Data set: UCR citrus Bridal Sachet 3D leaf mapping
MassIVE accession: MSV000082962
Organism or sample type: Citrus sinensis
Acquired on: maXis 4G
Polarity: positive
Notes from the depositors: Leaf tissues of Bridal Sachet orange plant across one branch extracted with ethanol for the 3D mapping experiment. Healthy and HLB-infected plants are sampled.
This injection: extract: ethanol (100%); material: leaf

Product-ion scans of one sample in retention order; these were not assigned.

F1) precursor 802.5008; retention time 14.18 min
[802.5012,100],[669.4144,8],[798.5453,7],[567.2992,3],[271.1455,3],[799.5587,3],[435.2298,3],[287.1448,3],[523.2798,2],[185.0764,2],[375.2018,2],[463.2537,2],[670.4188,2],[243.1215,2],[177.1202,2],[595.3384,2],[568.2941,2],[262.1023,2],[303.1383,1],[762.4095,1],[799.6326,1],[183.0978,1],[730.4004,1],[479.2477,1],[89.0541,1],[276.1158,1],[713.4518,1]

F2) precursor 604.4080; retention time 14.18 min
[604.4063,100],[537.3525,26],[133.0882,13],[230.9883,11],[233.1882,11],[277.2120,11],[596.8964,10],[601.3488,9],[437.2461,9],[165.0716,9],[89.0433,8],[599.3697,8],[500.2909,8],[87.0411,7],[181.0750,7],[295.8994,7],[601.8704,7],[125.0888,7],[132.9962,7],[175.1326,7],[373.9669,7],[475.2987,7],[538.3425,7],[539.3474,7],[192.0698,6],[228.0535,6],[305.0227,6],[452.8152,6]

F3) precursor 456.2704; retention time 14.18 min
[456.2683,100],[389.2156,20],[177.1142,14],[232.1266,10],[271.1484,10],[89.0571,10],[445.2801,10],[188.1055,9],[90.9717,7],[277.2037,7],[141.8999,7],[166.0936,6],[304.2097,6],[210.1116,6],[348.2200,6],[407.1989,5],[217.0954,5],[445.2233,5],[184.8918,5],[127.0305,5],[155.0558,5],[363.1848,5],[383.2919,5],[453.3557,5],[282.1744,4],[102.0577,4],[254.1427,4],[189.0551,4]

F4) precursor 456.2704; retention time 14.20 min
[456.2703,100],[233.1896,14],[133.0830,10],[248.1429,10],[277.2072,9],[445.7816,9],[184.8915,8],[89.0559,7],[254.1396,7],[353.1539,7],[218.9133,7],[320.8788,7],[144.0705,6],[393.2122,6],[80.9376,6],[165.0796,6],[210.1117,6],[121.0648,6],[349.1720,6],[454.2078,6],[453.8327,5],[227.1299,5],[259.1112,5],[454.2943,5],[407.1992,5],[154.9707,5],[243.1245,5],[252.8739,5]

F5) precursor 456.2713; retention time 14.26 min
[456.2674,100],[389.2133,17],[135.1093,8],[233.1902,7],[454.2115,7],[175.0987,6],[453.2489,6],[113.1242,6],[136.0900,5],[262.1040,5],[90.9702,5],[327.2177,5],[353.7837,5],[155.1775,5],[445.2730,5],[189.0536,5],[210.1175,4],[232.1288,4],[270.1460,4],[165.0867,4],[254.1419,4],[407.1965,4],[275.2319,4],[303.2286,4],[121.0656,4],[272.9687,4],[331.1704,4],[351.1765,4]

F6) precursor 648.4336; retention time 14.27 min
[648.4316,100],[581.3599,54],[133.0833,43],[89.0540,15],[87.0413,14],[121.0619,14],[277.2158,10],[603.4214,10],[582.3725,9],[321.2460,9],[135.1154,8],[168.1145,8],[375.1958,8],[90.9716,8],[178.1130,8],[247.2091,8],[280.7227,7],[143.0750,7],[177.1246,7],[331.1457,7],[164.1273,7],[117.0881,7],[277.0325,7],[382.8466,7],[297.2817,6],[631.5124,6],[221.1546,6],[233.1908,6]

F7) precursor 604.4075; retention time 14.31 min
[604.4070,100],[537.3406,36],[233.1878,18],[277.2164,16],[133.0833,16],[177.1126,14],[205.1068,13],[602.8555,13],[226.9461,10],[89.0506,8],[471.3241,8],[538.3337,8],[161.1186,8],[285.0098,8],[363.1927,8],[496.8561,8],[281.0367,7],[321.2425,7],[402.9692,7],[456.2843,7],[239.0999,7],[487.2774,7],[512.9849,7],[162.9939,7],[165.0897,7],[228.9552,7],[272.9758,7],[299.9757,7]

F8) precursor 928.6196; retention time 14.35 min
[928.6208,100],[757.4750,44],[758.4772,18],[89.0537,16],[801.4945,15],[133.0825,14],[233.1893,14],[277.2113,12],[911.5829,8],[759.4783,7],[802.4850,6],[87.0381,6],[559.6279,6],[625.3830,6],[669.4205,6],[234.1894,5],[175.0952,5],[670.4241,5],[150.0613,5],[353.2244,5],[802.8264,5],[165.0915,4],[714.4452,4],[801.5457,4],[670.2842,4],[539.7350,4],[845.5079,4],[121.0471,4]

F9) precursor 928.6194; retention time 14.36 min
[928.6242,100],[757.4690,44],[758.4739,24],[233.1897,20],[89.0548,16],[133.0807,13],[669.4186,11],[911.5977,9],[121.0637,7],[757.5322,7],[801.4911,7],[163.1024,7],[158.9602,6],[277.2103,6],[631.8252,5],[669.4673,5],[439.2191,5],[175.1328,5],[287.1388,5],[311.2922,5],[845.5411,5],[912.6038,5],[149.0916,5],[802.4811,5],[117.0896,4],[316.9345,4],[393.7920,4],[537.3290,4]

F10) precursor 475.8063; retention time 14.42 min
[133.0811,100],[89.0549,58],[459.2815,56],[467.2950,49],[177.1099,38],[277.2146,37],[411.7302,37],[451.2339,36],[475.8112,35],[409.7512,29],[233.1939,29],[121.0634,28],[348.2197,25],[460.2858,23],[150.0677,21],[467.7932,20],[243.1521,19],[411.2188,19],[437.2372,17],[473.3165,16],[113.1354,16],[209.1236,16],[346.2366,15],[393.2099,15],[473.3603,15],[147.0789,14],[367.7547,14],[304.1918,14]

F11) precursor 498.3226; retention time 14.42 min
[495.3222,100],[496.3217,31],[494.3195,15],[433.2420,11],[133.0803,10],[489.3073,9],[486.8263,8],[177.1105,8],[226.9563,7],[430.7686,6],[210.1175,6],[489.8015,6],[166.0888,5],[277.2133,5],[487.3222,4],[113.1268,4],[199.1302,4],[431.2589,4],[233.1914,4],[188.1092,4],[265.1539,3],[433.7526,3]

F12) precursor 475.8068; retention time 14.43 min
[459.2891,100],[133.0810,91],[89.0586,76],[277.2114,69],[467.7857,54],[113.1294,49],[464.8083,43],[232.1297,42],[467.2850,42],[304.1860,39],[408.7560,37],[165.0899,34],[278.2289,34],[473.3350,33],[177.1111,30],[411.2350,28],[233.1882,27],[326.2127,26],[407.2021,24],[284.1792,24],[140.0572,22],[309.1654,22],[210.1178,22],[363.1891,22],[428.2992,22],[465.3112,22],[235.2021,21],[255.1522,21]

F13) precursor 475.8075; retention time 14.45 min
[133.0839,100],[411.7374,82],[459.2816,78],[475.8068,72],[411.2326,71],[408.7498,60],[89.0552,59],[277.2203,56],[210.1202,55],[467.2935,53],[188.0998,44],[232.1297,41],[467.8010,41],[177.1100,40],[326.2090,39],[165.0909,35],[460.2888,35],[265.1652,31],[409.2599,31],[464.8167,31],[409.7354,26],[473.3287,26],[144.0749,25],[407.2096,25],[468.2968,24],[166.0850,20],[304.6988,20],[221.1497,18]

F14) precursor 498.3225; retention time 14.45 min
[495.3209,100],[496.3269,23],[226.9513,15],[494.3199,10],[489.3001,7],[433.2436,6],[277.2165,6],[487.3329,5],[232.1323,4],[233.1950,4],[90.9712,4],[323.7347,4],[498.3281,4],[89.0546,4],[147.0792,4],[487.8291,4],[158.9586,4],[431.2693,4],[428.2534,3],[133.0805,3],[363.1906,3],[166.0877,3],[204.1152,3],[210.1108,3]

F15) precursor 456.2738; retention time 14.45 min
[456.2768,100],[210.1244,10],[326.2097,8],[389.2226,7],[221.1412,7],[454.2120,7],[144.0722,6],[209.1212,6],[252.8867,5],[304.1904,5],[320.8647,5],[318.2017,4],[451.2703,4],[239.1217,4],[188.1036,4],[155.0681,4],[204.0612,4],[388.9311,4],[390.2238,4],[254.1415,4],[250.8736,3],[443.2557,3],[322.0606,3],[173.0758,3],[201.1094,3],[211.1301,3],[370.9957,3],[375.2001,3]

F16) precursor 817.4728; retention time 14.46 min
[817.4780,100],[757.4795,15],[283.2648,11],[226.9512,8],[815.4917,7],[216.9210,7],[294.9344,7],[625.3896,7],[815.6323,6],[89.0575,5],[815.5850,5],[544.3439,5],[174.1129,5],[302.9803,5],[770.9824,5],[578.0090,4],[747.7957,4],[218.9169,4],[265.2969,4],[332.9962,4],[90.9724,4],[284.2623,4],[759.4774,4],[546.7429,4],[620.8820,4],[680.0386,4],[233.1876,4],[563.3511,4]

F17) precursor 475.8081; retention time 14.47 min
[89.0535,100],[459.2811,79],[133.0837,69],[210.1143,47],[177.1123,46],[233.1912,46],[411.2307,43],[188.1039,41],[409.2604,40],[467.2980,40],[261.1331,38],[451.2357,36],[166.0869,31],[87.0444,29],[460.2866,29],[277.2189,28],[336.9253,26],[121.0629,26],[411.7307,24],[326.2144,24],[465.8163,24],[234.1907,22],[473.3355,22],[475.8084,22],[203.1155,21],[464.8335,19],[304.1997,18],[113.0574,18]

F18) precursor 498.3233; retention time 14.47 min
[495.3206,100],[496.3250,22],[121.0596,8],[165.0917,7],[226.9525,7],[158.9621,5],[433.2440,5],[93.0683,5],[166.0906,5],[489.8061,4],[494.3222,4],[496.2754,4],[243.1202,4],[276.1559,4],[489.3128,4],[177.1104,3],[431.2683,3],[90.9734,3],[277.2162,3],[304.1922,3]

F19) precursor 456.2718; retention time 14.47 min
[456.2730,100],[133.0824,9],[184.8903,7],[363.1785,7],[210.1156,6],[451.2269,6],[389.2104,5],[453.2152,5],[453.7980,5],[454.2169,5],[445.7795,5],[389.7187,5],[447.2401,5],[454.3098,4],[453.2987,4],[144.0765,4],[166.0881,4],[171.0618,4],[277.2281,3],[234.1968,3],[260.2052,3],[276.1621,3],[375.1954,3],[274.0184,3],[421.0135,3],[80.9453,3],[162.9944,3],[321.2467,3]

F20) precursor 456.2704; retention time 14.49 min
[456.2724,100],[453.2066,11],[304.1970,11],[188.1013,10],[389.2209,9],[203.1167,8],[363.1748,8],[210.1118,8],[453.3025,8],[232.1223,7],[389.7185,7],[445.2876,7],[107.0669,6],[177.1107,6],[327.2065,6],[323.1891,5],[166.0903,5],[185.0762,5],[277.2140,5],[345.1927,5],[190.9097,5],[260.9503,5],[82.9379,4],[186.9538,4],[452.2381,4],[453.7974,4],[254.1495,4],[391.1147,4]

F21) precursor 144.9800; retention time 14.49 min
[121.9630,100],[144.9799,30],[131.9581,11],[123.9614,9]

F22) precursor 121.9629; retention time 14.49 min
[121.9614,100],[105.0434,4]

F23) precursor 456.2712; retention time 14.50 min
[456.2728,100],[445.2773,12],[277.2204,8],[453.2216,7],[147.0785,6],[389.2253,6],[144.0750,5],[451.2293,5],[177.1142,5],[117.0855,4],[454.3168,4],[252.8723,4],[446.7929,4],[87.0411,4],[254.1407,4],[210.1113,3],[232.1167,3],[326.7133,3],[218.1045,3],[304.1917,3],[450.3184,3],[262.0931,3],[284.1429,3],[389.7163,3],[409.2080,3],[419.2137,3],[114.1393,3],[320.8697,3]

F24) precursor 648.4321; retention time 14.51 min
[648.4317,100],[581.3697,29],[133.0853,19],[277.2251,12],[200.9488,10],[191.1065,10],[87.0335,9],[89.0490,9],[245.0618,9],[325.8687,9],[356.9294,9],[644.3632,8],[267.1789,8],[466.1711,8],[496.3456,8],[512.9419,8],[519.3318,8],[643.8411,8],[582.3678,7],[106.9498,7],[479.2649,7],[611.7257,7],[121.0604,7],[544.8248,7],[117.0560,7],[195.9705,7],[216.9119,7],[282.1889,7]

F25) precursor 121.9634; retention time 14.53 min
[121.9623,100],[80.9338,4]

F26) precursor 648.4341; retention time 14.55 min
[648.4415,100],[581.3718,33],[89.0556,27],[233.1935,22],[226.9462,19],[90.9723,15],[238.9472,15],[133.0828,14],[149.1362,14],[645.3589,14],[277.2143,14],[635.3815,13],[310.9217,13],[184.8854,12],[643.8919,12],[195.9715,11],[259.2231,11],[305.0766,11],[125.9704,11],[567.0018,11],[159.1048,11],[479.7954,11],[582.3310,11],[645.8922,11],[148.0818,10],[91.0377,10],[214.9302,10],[217.0565,10]

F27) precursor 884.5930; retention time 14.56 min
[884.5920,100],[89.0544,17],[233.1877,16],[277.2210,10],[177.1102,9],[867.5616,8],[133.0800,7],[226.9530,6],[278.2190,5],[868.5754,5],[234.1911,5],[131.0667,3],[474.9533,3],[158.9622,3],[211.1312,3],[275.2367,3],[209.1181,2],[247.2008,2],[121.0571,2],[147.0782,2],[265.1641,2],[713.4157,2],[165.0886,2],[713.4420,2],[757.4682,2],[87.0369,2],[393.2133,2],[147.0619,2]

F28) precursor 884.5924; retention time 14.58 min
[884.5941,100],[133.0832,14],[867.5696,14],[233.1903,13],[277.2139,11],[226.9485,9],[89.0539,8],[868.5712,4],[242.9219,4],[165.0917,3],[234.1934,3],[147.0762,3],[121.0610,3],[260.2129,3],[90.9739,3],[713.4400,3],[216.9258,2],[149.0941,2],[259.2128,2],[158.9604,2],[384.8616,2],[540.8912,2],[343.2281,2],[639.3536,2],[430.9095,2],[231.1772,2],[265.1630,2],[175.1121,2]

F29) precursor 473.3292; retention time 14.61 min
[133.0839,100],[89.0564,66],[459.2889,57],[233.1885,46],[408.7507,40],[409.2531,39],[464.8187,36],[411.2270,30],[221.1367,26],[409.7467,23],[277.2224,22],[254.1413,21],[467.2941,20],[465.3103,19],[121.0672,18],[471.3243,18],[359.2120,18],[315.1729,17],[271.1505,16],[303.6837,16],[199.1294,15],[246.0993,14],[165.0902,14],[295.6929,14],[298.1668,14],[166.0905,13],[462.7886,13],[303.2488,12]

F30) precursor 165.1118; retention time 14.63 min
[165.1118,100],[148.0849,45],[107.0564,19],[124.0839,15],[149.0858,8],[108.0569,3],[141.9646,2]

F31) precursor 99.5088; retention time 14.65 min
[97.0073,100],[88.0007,36],[98.0030,16],[88.9987,14],[88.1136,6],[74.9317,6],[92.9464,6]

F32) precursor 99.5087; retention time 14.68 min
[97.0063,100],[87.9997,42],[98.0052,34],[97.1206,3]

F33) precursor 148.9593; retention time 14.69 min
[148.9607,100],[116.9692,14],[124.9623,13],[110.9357,9],[120.9527,8],[82.9417,6],[123.9587,6],[134.9795,6]

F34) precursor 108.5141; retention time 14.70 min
[86.9997,100],[96.0068,48],[86.0039,20],[95.0138,11],[98.0108,10],[82.9910,9],[106.0120,7],[80.9270,6],[98.0567,6],[105.0078,6],[84.9918,6],[87.0904,3]

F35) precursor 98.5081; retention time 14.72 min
[96.0051,100],[87.0004,87],[97.0063,28],[88.0014,7],[90.9423,7],[89.8959,4],[87.0688,3],[94.0106,3]

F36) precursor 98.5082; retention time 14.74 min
[87.0001,100],[96.0055,97],[97.0051,22],[88.0003,12],[77.9932,9],[86.0033,7],[93.9860,3]

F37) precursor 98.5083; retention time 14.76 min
[96.0060,100],[87.0000,91],[97.0061,22],[90.9450,10],[77.9937,6],[88.9447,4],[86.0004,4],[86.9548,3],[89.0957,3],[95.0304,3]

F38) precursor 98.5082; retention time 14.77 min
[86.9999,100],[96.0061,63],[97.0062,22],[77.9941,12],[90.9454,8],[88.0002,5],[88.0185,5],[95.0065,4]

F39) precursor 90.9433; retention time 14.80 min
[88.0188,100],[87.9987,13],[79.0073,11],[88.9031,8],[90.9445,7],[81.9120,5]

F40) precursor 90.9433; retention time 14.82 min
[87.0011,100],[88.0003,90],[79.0126,81],[85.0174,42],[79.0762,39]

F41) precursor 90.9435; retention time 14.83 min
[86.9988,100],[88.0009,48],[88.0194,42]

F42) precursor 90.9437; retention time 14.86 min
[87.0016,100],[90.9429,52],[88.0008,47],[87.0869,24],[77.9957,23],[79.0092,22],[88.0624,21],[88.9977,20],[88.0206,17],[85.0194,15]

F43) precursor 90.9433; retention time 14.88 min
[86.9989,100],[88.0194,18],[87.9994,17],[90.9455,13]

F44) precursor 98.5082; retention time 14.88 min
[87.0000,100],[96.0055,80],[97.0075,6],[95.0053,4]

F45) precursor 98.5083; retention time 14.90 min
[86.9998,100],[96.0053,80],[77.9946,7],[97.0059,6],[90.9422,3]

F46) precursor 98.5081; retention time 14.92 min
[96.0053,100],[86.9998,96],[77.9940,8],[97.0072,7],[90.9425,4],[95.0077,4],[87.9998,3]

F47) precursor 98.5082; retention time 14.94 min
[96.0051,100],[86.9999,99],[97.0061,9],[90.9453,9],[77.9919,6]

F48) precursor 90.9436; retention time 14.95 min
[86.9992,100],[88.0019,24],[90.9433,23],[88.0174,15],[88.0336,12],[80.0146,10],[89.0949,5]

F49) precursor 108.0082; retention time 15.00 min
[96.0063,100],[87.0003,88],[99.9448,40],[90.9435,27],[95.0274,13],[86.9663,10],[87.9999,9],[95.0017,9],[87.0474,4]

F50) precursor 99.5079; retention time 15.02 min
[87.0013,100],[96.0067,73],[90.9440,30],[86.0022,20],[96.0354,10],[77.9969,10],[89.9350,6]
